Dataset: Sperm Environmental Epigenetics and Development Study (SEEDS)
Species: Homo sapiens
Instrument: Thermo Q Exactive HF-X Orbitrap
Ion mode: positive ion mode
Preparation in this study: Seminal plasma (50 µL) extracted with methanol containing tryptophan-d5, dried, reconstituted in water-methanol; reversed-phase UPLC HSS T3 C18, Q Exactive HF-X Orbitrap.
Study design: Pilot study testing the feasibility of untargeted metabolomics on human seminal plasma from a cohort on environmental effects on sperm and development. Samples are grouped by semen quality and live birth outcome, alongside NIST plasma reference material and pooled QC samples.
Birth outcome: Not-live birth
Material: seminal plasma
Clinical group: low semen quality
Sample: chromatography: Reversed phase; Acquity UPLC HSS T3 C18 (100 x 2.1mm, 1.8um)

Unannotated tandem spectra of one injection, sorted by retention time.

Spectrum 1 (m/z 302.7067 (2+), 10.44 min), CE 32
[
70.0653 Th, 57
71.0857 Th, 37
75.6721 Th, 15
81.0702 Th, 27
85.0286 Th, 19
86.0965 Th, 61
87.0796 Th, 17
99.0809 Th, 30
109.0647 Th, 19
112.0877 Th, 35
157.1057 Th, 33
188.6212 Th, 16
189.6304 Th, 29
213.6467 Th, 19
214.1570 Th, 28
222.6523 Th, 17
227.6464 Th, 20
228.1575 Th, 18
236.6483 Th, 65
237.1551 Th, 41
241.1777 Th, 19
245.6525 Th, 58
246.1615 Th, 18
251.6738 Th, 24
256.1849 Th, 16
270.6992 Th, 67
271.1973 Th, 24
279.1904 Th, 27
279.7029 Th, 55
280.2060 Th, 17
284.6957 Th, 39
288.2077 Th, 24
293.7019 Th, 482
294.2032 Th, 159
302.7109 Th, 999
413.2848 Th, 18
]

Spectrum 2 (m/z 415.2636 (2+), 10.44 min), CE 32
[
63.9792 Th, 153
67.0538 Th, 230
81.0700 Th, 999
84.0803 Th, 667
93.0709 Th, 182
95.0855 Th, 306
99.0801 Th, 739
110.0711 Th, 192
123.0418 Th, 208
140.4299 Th, 148
152.5686 Th, 177
297.1099 Th, 288
297.1876 Th, 213
302.8080 Th, 204
347.2313 Th, 303
356.2362 Th, 538
356.7360 Th, 277
365.2451 Th, 395
370.2388 Th, 390
377.1673 Th, 735
379.2442 Th, 645
379.7409 Th, 243
388.2472 Th, 707
388.7536 Th, 274
395.1790 Th, 896
397.1798 Th, 499
406.2600 Th, 668
406.7668 Th, 218
422.9705 Th, 165
485.0307 Th, 178
]

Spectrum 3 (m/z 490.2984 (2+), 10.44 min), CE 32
[
81.0703 Th, 126
84.0809 Th, 151
86.0965 Th, 63
93.0699 Th, 48
99.0810 Th, 55
107.0493 Th, 171
110.0716 Th, 88
119.0490 Th, 179
121.0656 Th, 77
123.0440 Th, 280
125.0966 Th, 67
136.0766 Th, 75
140.0685 Th, 279
147.0446 Th, 197
165.0549 Th, 255
182.0816 Th, 98
374.2360 Th, 62
407.2444 Th, 50
416.2477 Th, 47
431.2749 Th, 57
440.2821 Th, 95
446.2986 Th, 92
449.2872 Th, 110
449.7908 Th, 67
454.2803 Th, 48
458.2944 Th, 73
458.8014 Th, 75
463.2860 Th, 180
467.8094 Th, 117
468.3023 Th, 49
471.7847 Th, 132
472.2910 Th, 405
472.7892 Th, 247
480.7900 Th, 340
481.2946 Th, 999
481.7960 Th, 502
]

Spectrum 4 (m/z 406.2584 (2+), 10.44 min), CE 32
[
67.0548 Th, 78
81.0703 Th, 277
84.0805 Th, 265
93.0706 Th, 71
95.0858 Th, 85
99.0807 Th, 210
185.0103 Th, 73
234.1508 Th, 57
289.0537 Th, 69
290.0557 Th, 189
291.0533 Th, 142
292.1924 Th, 128
304.1596 Th, 114
307.0707 Th, 81
308.0675 Th, 142
336.1018 Th, 74
345.1388 Th, 147
347.2347 Th, 232
356.2429 Th, 203
356.7372 Th, 147
362.1223 Th, 64
365.2444 Th, 166
365.7469 Th, 65
370.1188 Th, 129
370.2312 Th, 181
374.2009 Th, 999
375.2162 Th, 71
379.2407 Th, 261
379.7437 Th, 139
388.1314 Th, 686
388.2480 Th, 278
388.7544 Th, 69
389.1485 Th, 339
397.2543 Th, 152
451.5681 Th, 62
479.3158 Th, 69
]

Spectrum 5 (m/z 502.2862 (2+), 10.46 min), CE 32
[
81.0701 Th, 79
84.0806 Th, 52
91.0549 Th, 54
93.0703 Th, 43
105.0699 Th, 58
107.0493 Th, 69
109.0645 Th, 45
110.0717 Th, 174
123.0440 Th, 46
145.1007 Th, 47
156.0767 Th, 135
213.1294 Th, 45
297.1880 Th, 60
315.1964 Th, 47
452.2725 Th, 53
454.2932 Th, 350
455.3076 Th, 66
461.2693 Th, 98
461.7737 Th, 47
462.2852 Th, 60
470.2788 Th, 180
470.7802 Th, 63
475.2743 Th, 49
479.7921 Th, 56
480.3074 Th, 132
480.8133 Th, 59
484.2771 Th, 306
484.7783 Th, 127
490.2837 Th, 44
492.7865 Th, 113
493.2810 Th, 999
493.7846 Th, 530
498.2979 Th, 47
609.3643 Th, 118
610.3747 Th, 48
635.3891 Th, 61
]

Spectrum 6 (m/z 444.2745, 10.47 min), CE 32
[
216.0692 Th, 30
378.2642 Th, 36
398.2369 Th, 223
408.2227 Th, 41
426.2310 Th, 999
427.2327 Th, 31
444.2786 Th, 524
]

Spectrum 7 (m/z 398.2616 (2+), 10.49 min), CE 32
[
62.0601 Th, 244
67.0542 Th, 158
69.0698 Th, 210
79.0542 Th, 117
81.0699 Th, 636
84.0808 Th, 999
85.0291 Th, 119
93.0693 Th, 102
95.0855 Th, 211
99.0801 Th, 303
110.0718 Th, 146
299.2048 Th, 212
301.2177 Th, 126
311.2177 Th, 141
326.2217 Th, 103
330.2191 Th, 127
339.2316 Th, 362
339.7334 Th, 156
348.2444 Th, 610
348.7404 Th, 225
356.7416 Th, 157
357.2456 Th, 427
357.7495 Th, 153
362.2445 Th, 154
362.7487 Th, 163
366.2496 Th, 131
370.7308 Th, 184
371.2423 Th, 330
379.7336 Th, 180
380.2542 Th, 692
380.7494 Th, 334
388.7408 Th, 149
389.2554 Th, 845
389.7596 Th, 442
461.3049 Th, 155
463.3123 Th, 156
]

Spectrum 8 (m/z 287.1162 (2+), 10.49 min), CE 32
[
81.0707 Th, 57
84.0816 Th, 68
84.9597 Th, 446
93.0699 Th, 74
95.0859 Th, 71
105.0716 Th, 54
117.0704 Th, 75
119.0860 Th, 65
129.0713 Th, 46
131.0873 Th, 162
135.1176 Th, 48
145.1023 Th, 146
147.0820 Th, 48
157.1029 Th, 69
159.0859 Th, 72
159.1186 Th, 197
171.1174 Th, 85
173.1334 Th, 91
185.1347 Th, 64
187.1120 Th, 48
202.8742 Th, 51
209.0890 Th, 82
211.1485 Th, 47
218.8708 Th, 105
219.8730 Th, 42
220.8860 Th, 124
227.0971 Th, 66
237.0824 Th, 141
249.6031 Th, 114
251.1768 Th, 59
255.0910 Th, 805
258.8811 Th, 74
269.1917 Th, 112
273.1009 Th, 999
315.2600 Th, 46
325.0963 Th, 47
]

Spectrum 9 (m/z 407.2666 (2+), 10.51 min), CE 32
[
67.0545 Th, 128
69.0698 Th, 111
79.0543 Th, 130
81.0701 Th, 999
84.0808 Th, 517
95.0856 Th, 242
99.0805 Th, 680
293.0721 Th, 156
299.2014 Th, 143
305.1717 Th, 134
318.2117 Th, 136
319.1207 Th, 283
321.1025 Th, 100
337.1324 Th, 499
339.2357 Th, 585
339.7401 Th, 323
345.1372 Th, 451
347.7362 Th, 109
348.2440 Th, 743
348.7426 Th, 344
356.7377 Th, 114
357.2495 Th, 711
357.7484 Th, 298
362.2417 Th, 173
363.2271 Th, 104
366.2516 Th, 215
371.1482 Th, 287
371.2464 Th, 423
375.2133 Th, 927
380.2492 Th, 503
380.7540 Th, 134
389.1555 Th, 846
389.2582 Th, 330
389.7576 Th, 148
398.2563 Th, 145
679.4216 Th, 162
]

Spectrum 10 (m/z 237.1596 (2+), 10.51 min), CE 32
[
59.2655 Th, 58
59.2727 Th, 50
70.0647 Th, 38
73.0467 Th, 162
81.0701 Th, 135
85.0643 Th, 38
87.0784 Th, 36
89.0412 Th, 45
91.0573 Th, 49
107.0523 Th, 94
109.0650 Th, 52
114.1026 Th, 103
138.5823 Th, 34
145.0856 Th, 36
145.5894 Th, 50
151.0858 Th, 33
152.0937 Th, 53
179.1072 Th, 106
186.1261 Th, 66
192.9636 Th, 50
204.9642 Th, 57
207.0321 Th, 69
207.0706 Th, 223
222.9732 Th, 82
223.0633 Th, 999
225.0793 Th, 58
228.1541 Th, 289
228.6557 Th, 86
241.0759 Th, 38
244.2070 Th, 124
245.2099 Th, 34
255.0865 Th, 49
302.7871 Th, 46
]

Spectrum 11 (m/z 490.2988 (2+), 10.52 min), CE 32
[
81.0701 Th, 325
84.0813 Th, 259
86.0963 Th, 102
99.0806 Th, 138
107.0497 Th, 227
110.0713 Th, 95
119.0497 Th, 231
121.0650 Th, 105
123.0444 Th, 416
130.0507 Th, 88
133.0879 Th, 238
136.0765 Th, 112
140.0683 Th, 185
147.0439 Th, 239
165.0548 Th, 426
182.0816 Th, 212
191.0953 Th, 102
234.1504 Th, 94
247.1587 Th, 199
328.2255 Th, 141
374.2323 Th, 475
440.2779 Th, 93
446.2994 Th, 136
448.7820 Th, 109
449.2812 Th, 174
458.2921 Th, 154
462.7804 Th, 129
463.2802 Th, 183
467.2943 Th, 92
471.7860 Th, 358
472.2873 Th, 659
472.7916 Th, 197
480.7914 Th, 686
481.2936 Th, 999
481.7949 Th, 424
779.5001 Th, 91
]

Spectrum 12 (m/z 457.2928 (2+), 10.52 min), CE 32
[
67.0546 Th, 62
69.0703 Th, 65
74.0609 Th, 61
81.0700 Th, 156
84.0807 Th, 225
85.0642 Th, 53
86.0968 Th, 94
99.0804 Th, 53
105.0711 Th, 50
110.0716 Th, 78
114.1024 Th, 81
125.0945 Th, 52
130.0503 Th, 72
130.0865 Th, 51
161.7551 Th, 62
162.4571 Th, 44
234.1503 Th, 83
252.8951 Th, 54
367.1629 Th, 51
407.1335 Th, 59
416.7816 Th, 66
417.2983 Th, 54
425.7901 Th, 114
430.2915 Th, 91
430.7794 Th, 67
434.2862 Th, 106
434.8004 Th, 110
435.3090 Th, 84
438.7757 Th, 157
439.2878 Th, 335
439.7830 Th, 203
447.7969 Th, 262
448.2849 Th, 547
448.7896 Th, 306
457.2989 Th, 999
]

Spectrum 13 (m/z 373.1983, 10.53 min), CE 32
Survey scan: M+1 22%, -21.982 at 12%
[
355.1881 Th, 28
373.1986 Th, 999
]

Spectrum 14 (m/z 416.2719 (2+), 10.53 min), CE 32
[
67.0550 Th, 109
79.0546 Th, 90
81.0700 Th, 999
84.0806 Th, 366
93.0699 Th, 147
95.0852 Th, 135
99.0806 Th, 855
119.0851 Th, 106
216.5691 Th, 86
287.1625 Th, 225
302.8045 Th, 97
318.2074 Th, 83
325.7427 Th, 89
330.2325 Th, 148
330.7303 Th, 140
339.2379 Th, 661
339.7383 Th, 239
348.2443 Th, 731
348.7448 Th, 235
357.2476 Th, 696
357.7502 Th, 310
362.2410 Th, 195
363.2317 Th, 123
366.2521 Th, 296
371.2497 Th, 416
372.2539 Th, 197
380.2517 Th, 248
380.7483 Th, 165
389.2552 Th, 283
389.7533 Th, 125
398.2751 Th, 87
406.7736 Th, 152
407.2718 Th, 225
422.2587 Th, 114
661.4230 Th, 139
679.4308 Th, 165
]

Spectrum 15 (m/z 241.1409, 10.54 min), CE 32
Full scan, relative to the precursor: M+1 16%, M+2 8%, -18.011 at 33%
[
55.9344 Th, 79
61.8848 Th, 74
84.9593 Th, 154
105.0340 Th, 150
129.0690 Th, 109
157.0676 Th, 135
157.0996 Th, 129
159.0825 Th, 120
165.9012 Th, 86
167.0837 Th, 80
171.1157 Th, 93
181.1013 Th, 204
182.9412 Th, 116
183.9126 Th, 999
185.0976 Th, 113
195.1168 Th, 182
196.9207 Th, 102
199.1113 Th, 229
201.9226 Th, 325
203.9385 Th, 94
209.1155 Th, 999
210.9904 Th, 87
213.1290 Th, 207
223.1198 Th, 140
227.0242 Th, 223
227.9384 Th, 282
228.9995 Th, 366
229.9193 Th, 114
]

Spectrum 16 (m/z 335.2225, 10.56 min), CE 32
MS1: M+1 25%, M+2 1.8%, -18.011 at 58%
[
81.0696 Th, 36
91.0535 Th, 31
93.0701 Th, 47
95.0856 Th, 63
105.0696 Th, 34
131.0853 Th, 49
132.0878 Th, 59
133.1016 Th, 31
134.0688 Th, 33
135.0804 Th, 38
143.0876 Th, 31
145.0648 Th, 36
146.1057 Th, 48
157.0996 Th, 35
158.1039 Th, 42
159.1176 Th, 49
160.1206 Th, 98
172.1189 Th, 46
184.1180 Th, 41
186.1358 Th, 32
188.1160 Th, 54
190.1312 Th, 32
200.1171 Th, 31
201.1286 Th, 39
202.1308 Th, 106
208.8849 Th, 48
218.8691 Th, 85
220.1396 Th, 39
258.1565 Th, 46
264.1824 Th, 40
272.2093 Th, 43
282.1944 Th, 133
290.2156 Th, 60
300.2042 Th, 615
318.2146 Th, 999
322.9144 Th, 34
]

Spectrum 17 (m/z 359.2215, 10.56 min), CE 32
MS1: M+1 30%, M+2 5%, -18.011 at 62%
[
67.0546 Th, 103
79.0545 Th, 119
81.0703 Th, 191
85.0651 Th, 108
91.0544 Th, 165
93.0700 Th, 233
95.0856 Th, 179
105.0699 Th, 193
107.0855 Th, 134
117.0697 Th, 180
119.0851 Th, 152
129.0697 Th, 124
131.0857 Th, 231
133.0657 Th, 138
133.1007 Th, 120
135.0808 Th, 264
143.0857 Th, 156
145.1017 Th, 162
147.0812 Th, 107
155.0850 Th, 118
157.1022 Th, 133
169.1014 Th, 153
171.1180 Th, 139
173.0965 Th, 116
181.1018 Th, 120
183.1176 Th, 133
199.1128 Th, 117
201.1271 Th, 112
213.1267 Th, 162
231.1382 Th, 123
281.1919 Th, 103
305.1879 Th, 189
313.2160 Th, 134
323.2003 Th, 520
341.2114 Th, 837
359.2242 Th, 999
]

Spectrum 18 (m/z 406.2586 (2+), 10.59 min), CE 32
[
70.0656 Th, 738
81.0694 Th, 208
84.0809 Th, 550
95.0847 Th, 214
101.5485 Th, 189
138.0899 Th, 324
152.1077 Th, 728
166.0842 Th, 248
180.1020 Th, 553
208.1309 Th, 224
347.2331 Th, 415
356.2321 Th, 296
360.2542 Th, 493
370.2255 Th, 368
374.1944 Th, 999
379.2433 Th, 545
379.7343 Th, 246
388.1270 Th, 572
388.2261 Th, 913
392.1769 Th, 362
]

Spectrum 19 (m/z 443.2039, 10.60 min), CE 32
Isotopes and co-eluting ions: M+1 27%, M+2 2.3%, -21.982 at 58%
[
81.0698 Th, 6
84.0812 Th, 8
107.0492 Th, 7
201.0522 Th, 14
278.0901 Th, 6
355.1796 Th, 6
371.1321 Th, 6
389.1428 Th, 12
407.1508 Th, 7
417.7349 Th, 6
425.1886 Th, 19
443.2025 Th, 999
]

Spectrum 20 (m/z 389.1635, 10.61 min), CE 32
[
55.9343 Th, 38
56.9647 Th, 38
72.9363 Th, 38
81.0693 Th, 37
84.0798 Th, 37
145.0631 Th, 44
168.9929 Th, 31
204.9921 Th, 43
220.9853 Th, 33
229.0307 Th, 70
265.0667 Th, 43
275.0730 Th, 33
277.0706 Th, 39
297.0760 Th, 32
301.1086 Th, 55
313.1053 Th, 52
319.1221 Th, 127
329.0953 Th, 59
331.1265 Th, 77
345.1313 Th, 50
347.0952 Th, 53
353.1293 Th, 54
357.1873 Th, 110
371.1443 Th, 999
375.2030 Th, 166
387.1182 Th, 49
]

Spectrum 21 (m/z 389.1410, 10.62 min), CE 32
[
55.9342 Th, 13
72.9376 Th, 19
81.0691 Th, 13
84.0800 Th, 14
145.0649 Th, 20
168.9924 Th, 13
202.9755 Th, 12
204.9933 Th, 21
220.9852 Th, 18
229.0319 Th, 26
253.0283 Th, 12
255.0430 Th, 12
265.0606 Th, 14
275.0658 Th, 13
289.0753 Th, 11
301.1065 Th, 15
313.1130 Th, 19
319.1243 Th, 30
329.0936 Th, 24
331.1197 Th, 28
345.1229 Th, 19
347.0934 Th, 18
353.1292 Th, 20
357.1900 Th, 46
371.1425 Th, 364
375.2023 Th, 67
387.1188 Th, 17
389.1451 Th, 999
]

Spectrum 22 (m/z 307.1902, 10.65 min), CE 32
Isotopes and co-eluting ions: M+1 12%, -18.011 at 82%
[
67.0545 Th, 149
79.0550 Th, 149
81.0702 Th, 216
83.0855 Th, 942
91.0536 Th, 169
93.0701 Th, 217
95.0859 Th, 279
105.0698 Th, 205
107.0857 Th, 237
111.0806 Th, 289
117.0704 Th, 249
119.0857 Th, 228
121.1012 Th, 156
129.0703 Th, 295
131.0849 Th, 381
133.1013 Th, 178
143.0860 Th, 257
145.1023 Th, 291
147.0811 Th, 179
155.0858 Th, 143
157.1026 Th, 185
169.1020 Th, 205
171.1171 Th, 312
175.0767 Th, 165
183.1168 Th, 186
185.1328 Th, 144
189.0917 Th, 148
199.1481 Th, 132
209.1329 Th, 177
211.1479 Th, 634
225.1651 Th, 345
243.1767 Th, 165
245.1545 Th, 146
253.1592 Th, 268
271.1691 Th, 999
289.1786 Th, 474
]

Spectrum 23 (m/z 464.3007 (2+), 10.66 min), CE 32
[
69.0700 Th, 19
81.0699 Th, 26
84.0809 Th, 52
86.0965 Th, 16
87.0553 Th, 11
88.0393 Th, 13
95.0860 Th, 11
125.0971 Th, 13
130.0506 Th, 12
130.0868 Th, 21
147.1131 Th, 10
208.1349 Th, 10
222.1483 Th, 39
248.1652 Th, 22
288.1996 Th, 10
334.2078 Th, 18
335.2128 Th, 12
348.2231 Th, 18
400.2828 Th, 21
418.2960 Th, 45
423.2826 Th, 17
423.7886 Th, 11
428.2720 Th, 17
432.2832 Th, 30
432.7985 Th, 13
437.2834 Th, 28
437.7902 Th, 17
441.8094 Th, 15
442.3240 Th, 10
445.7918 Th, 23
446.2904 Th, 133
446.7959 Th, 45
454.7991 Th, 49
455.2957 Th, 137
455.7998 Th, 89
464.3010 Th, 999
]

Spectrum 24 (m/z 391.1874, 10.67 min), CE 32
[
149.0242 Th, 105
189.0080 Th, 30
293.1069 Th, 33
331.1197 Th, 94
349.1328 Th, 51
355.1571 Th, 143
373.1694 Th, 999
389.1257 Th, 65
]

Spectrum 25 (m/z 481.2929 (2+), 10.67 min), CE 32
[
67.0544 Th, 32
69.0699 Th, 45
81.0701 Th, 89
84.0809 Th, 126
86.0964 Th, 38
91.0540 Th, 41
95.0856 Th, 41
107.0490 Th, 41
120.0809 Th, 59
125.0966 Th, 46
130.0866 Th, 39
131.0493 Th, 40
147.0436 Th, 38
165.0543 Th, 35
248.1663 Th, 41
407.2434 Th, 58
431.2837 Th, 46
436.2909 Th, 36
440.2823 Th, 53
445.2738 Th, 33
446.2873 Th, 33
449.3110 Th, 128
454.2806 Th, 102
454.7829 Th, 52
458.8021 Th, 55
459.2966 Th, 35
459.8054 Th, 32
462.7866 Th, 53
463.2832 Th, 310
463.7851 Th, 146
464.3027 Th, 33
467.9139 Th, 36
471.7908 Th, 128
472.2874 Th, 505
472.7906 Th, 287
481.2894 Th, 999
]

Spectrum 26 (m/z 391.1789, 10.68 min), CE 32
[
81.0701 Th, 39
149.0232 Th, 267
167.0368 Th, 39
275.1006 Th, 107
293.1079 Th, 244
302.7863 Th, 36
329.1591 Th, 44
331.1251 Th, 92
355.1546 Th, 165
373.1745 Th, 999
389.1346 Th, 45
]

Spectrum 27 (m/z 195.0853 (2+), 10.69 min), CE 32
[
55.9348 Th, 41
71.9293 Th, 88
72.9373 Th, 77
84.9598 Th, 291
89.9402 Th, 144
90.9479 Th, 99
102.9696 Th, 42
104.9482 Th, 90
105.9350 Th, 554
106.9639 Th, 74
107.9501 Th, 86
117.9344 Th, 110
118.9433 Th, 70
119.9508 Th, 35
123.9458 Th, 150
125.0714 Th, 35
125.9619 Th, 50
130.9639 Th, 40
131.9498 Th, 87
133.9628 Th, 35
134.9585 Th, 429
135.9458 Th, 59
148.9738 Th, 65
149.9613 Th, 999
152.9697 Th, 48
163.0614 Th, 53
163.9769 Th, 158
164.0864 Th, 52
167.0864 Th, 40
167.9717 Th, 264
173.0907 Th, 121
180.9666 Th, 69
181.0720 Th, 83
181.9881 Th, 38
186.0803 Th, 47
195.0840 Th, 77
]

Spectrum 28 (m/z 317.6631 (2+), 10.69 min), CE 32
[
81.0700 Th, 124
88.0392 Th, 81
91.0547 Th, 54
93.0699 Th, 70
95.0856 Th, 121
99.0805 Th, 66
105.0701 Th, 55
117.0701 Th, 62
131.0856 Th, 102
133.1007 Th, 60
135.0802 Th, 57
143.0856 Th, 65
145.1008 Th, 94
147.1169 Th, 71
157.0999 Th, 108
159.0806 Th, 62
159.1168 Th, 193
171.1157 Th, 94
173.0965 Th, 55
173.1330 Th, 63
173.5619 Th, 95
183.1174 Th, 86
185.1323 Th, 76
187.1113 Th, 77
197.1325 Th, 83
201.0551 Th, 146
201.1268 Th, 189
257.1545 Th, 84
259.1700 Th, 127
263.1779 Th, 63
271.2077 Th, 102
281.1897 Th, 229
282.1893 Th, 58
289.2159 Th, 65
299.2005 Th, 999
300.2037 Th, 213
]

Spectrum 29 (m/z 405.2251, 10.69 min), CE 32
[
72.9374 Th, 26
81.0704 Th, 29
149.0977 Th, 47
163.1133 Th, 24
212.2034 Th, 43
239.0365 Th, 141
257.0526 Th, 51
303.1566 Th, 113
317.0977 Th, 21
335.1094 Th, 23
351.2038 Th, 41
355.1703 Th, 41
369.1229 Th, 41
369.2149 Th, 54
373.1967 Th, 664
373.3069 Th, 26
387.1236 Th, 366
387.2206 Th, 49
391.1828 Th, 146
405.2310 Th, 999
]

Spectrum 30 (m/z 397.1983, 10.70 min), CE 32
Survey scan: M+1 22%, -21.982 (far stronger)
[
81.0695 Th, 11
84.0805 Th, 13
95.0853 Th, 5
281.1134 Th, 9
303.1240 Th, 11
356.2438 Th, 8
365.1649 Th, 10
370.2451 Th, 5
379.1715 Th, 11
383.1650 Th, 6
397.1972 Th, 999
]

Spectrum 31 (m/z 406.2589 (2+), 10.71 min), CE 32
[
70.0655 Th, 14
71.0854 Th, 6
72.0804 Th, 6
81.0699 Th, 6
84.0807 Th, 8
99.0810 Th, 11
101.5561 Th, 6
129.0703 Th, 6
131.0862 Th, 8
148.1122 Th, 10
162.1276 Th, 17
188.1434 Th, 6
194.1176 Th, 30
206.1164 Th, 15
208.1334 Th, 73
228.1409 Th, 5
246.1479 Th, 24
262.2166 Th, 7
271.1693 Th, 6
292.1555 Th, 7
300.2321 Th, 11
307.2127 Th, 6
308.0740 Th, 7
342.2410 Th, 10
356.2386 Th, 6
360.2535 Th, 115
374.1981 Th, 17
379.2413 Th, 9
388.1357 Th, 17
388.2477 Th, 23
389.1426 Th, 12
406.2586 Th, 999
]

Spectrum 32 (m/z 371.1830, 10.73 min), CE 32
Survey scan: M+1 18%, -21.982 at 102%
[
353.1710 Th, 55
371.1825 Th, 999
]

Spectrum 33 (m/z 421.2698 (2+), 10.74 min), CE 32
[
67.0544 Th, 69
69.0701 Th, 128
70.0653 Th, 145
81.0700 Th, 251
93.0702 Th, 86
95.0860 Th, 68
99.0803 Th, 112
112.0877 Th, 73
114.1028 Th, 296
135.0809 Th, 94
175.1202 Th, 81
205.1247 Th, 117
239.1074 Th, 71
250.1830 Th, 58
257.1154 Th, 157
283.1341 Th, 92
297.1825 Th, 70
299.2022 Th, 56
316.2167 Th, 87
321.1856 Th, 60
325.2233 Th, 60
349.1814 Th, 97
367.1874 Th, 230
371.1536 Th, 418
372.2556 Th, 116
381.2631 Th, 112
385.1951 Th, 198
389.1638 Th, 434
390.2707 Th, 164
394.2595 Th, 131
402.7450 Th, 71
403.2595 Th, 489
403.7656 Th, 147
407.1722 Th, 68
412.2682 Th, 999
412.7711 Th, 426
]

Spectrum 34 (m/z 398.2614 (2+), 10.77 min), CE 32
[
69.0697 Th, 202
81.0703 Th, 528
84.0806 Th, 999
95.0855 Th, 276
99.5426 Th, 251
281.1879 Th, 197
297.1889 Th, 208
298.1877 Th, 164
299.2000 Th, 333
315.2027 Th, 169
338.7220 Th, 167
339.2317 Th, 321
347.7329 Th, 152
348.2380 Th, 623
348.7408 Th, 321
353.2332 Th, 180
357.2479 Th, 728
357.7448 Th, 191
358.2558 Th, 157
358.7562 Th, 176
361.7310 Th, 179
366.2515 Th, 277
370.7331 Th, 266
371.2452 Th, 636
371.7473 Th, 212
379.7371 Th, 201
380.2599 Th, 920
380.7551 Th, 395
389.2561 Th, 655
389.7670 Th, 252
461.3030 Th, 303
463.3135 Th, 526
]

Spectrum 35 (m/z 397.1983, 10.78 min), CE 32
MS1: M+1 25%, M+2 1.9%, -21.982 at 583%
[
84.0803 Th, 6
379.1873 Th, 7
397.1979 Th, 999
]

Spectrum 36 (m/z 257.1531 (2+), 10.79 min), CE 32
[
67.0543 Th, 73
79.0535 Th, 77
81.0696 Th, 69
84.9594 Th, 105
85.0283 Th, 176
88.0391 Th, 105
95.0848 Th, 72
105.0694 Th, 70
117.0695 Th, 90
129.0701 Th, 119
131.0857 Th, 147
143.0857 Th, 190
144.1018 Th, 66
145.0648 Th, 96
147.0795 Th, 66
148.5952 Th, 61
155.0849 Th, 90
157.1006 Th, 80
159.0808 Th, 289
161.6040 Th, 114
162.1114 Th, 71
168.6119 Th, 107
169.1019 Th, 75
173.0954 Th, 77
175.6182 Th, 86
196.6430 Th, 101
197.1341 Th, 112
211.1478 Th, 90
221.1323 Th, 70
224.9171 Th, 121
227.4516 Th, 65
229.1583 Th, 89
239.1423 Th, 171
242.9298 Th, 379
243.0895 Th, 91
257.1519 Th, 999
]

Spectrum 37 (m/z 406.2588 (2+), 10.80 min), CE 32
[
70.0651 Th, 580
81.0703 Th, 140
84.0809 Th, 122
95.0855 Th, 74
99.0810 Th, 59
105.0705 Th, 49
109.0654 Th, 48
153.8134 Th, 43
260.0467 Th, 41
264.0538 Th, 100
282.0641 Th, 264
283.0651 Th, 169
290.0600 Th, 58
294.0619 Th, 49
301.2151 Th, 68
315.1876 Th, 43
319.2265 Th, 112
344.1104 Th, 47
347.2343 Th, 66
352.2009 Th, 80
356.2395 Th, 69
362.1202 Th, 77
365.2439 Th, 77
370.1171 Th, 257
370.2217 Th, 288
371.1299 Th, 304
374.1984 Th, 308
378.7253 Th, 47
379.2469 Th, 108
388.1385 Th, 999
388.2414 Th, 157
388.7511 Th, 115
389.1407 Th, 800
392.1901 Th, 71
397.2575 Th, 69
397.7502 Th, 47
]

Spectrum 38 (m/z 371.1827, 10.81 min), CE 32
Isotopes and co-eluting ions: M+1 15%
[
84.0806 Th, 8
353.1721 Th, 52
371.1831 Th, 999
]

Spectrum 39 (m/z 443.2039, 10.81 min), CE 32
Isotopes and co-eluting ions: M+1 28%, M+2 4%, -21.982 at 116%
[
55.0542 Th, 5
81.0697 Th, 15
84.0807 Th, 16
86.0960 Th, 5
90.0547 Th, 5
99.0808 Th, 6
107.0482 Th, 6
371.1332 Th, 5
389.1379 Th, 18
391.1192 Th, 5
407.1525 Th, 10
411.1560 Th, 11
425.1895 Th, 14
434.2719 Th, 14
434.7679 Th, 5
443.2026 Th, 999
]

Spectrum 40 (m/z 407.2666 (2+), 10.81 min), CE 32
[
81.0701 Th, 42
84.0811 Th, 71
95.0859 Th, 36
199.0216 Th, 32
265.0535 Th, 69
283.0627 Th, 202
337.1052 Th, 36
339.2395 Th, 37
345.1284 Th, 32
348.2428 Th, 80
357.2585 Th, 80
357.7522 Th, 36
371.1322 Th, 404
371.2426 Th, 68
375.2071 Th, 130
380.2502 Th, 99
380.7529 Th, 41
389.1412 Th, 999
389.2442 Th, 61
398.2612 Th, 41
]
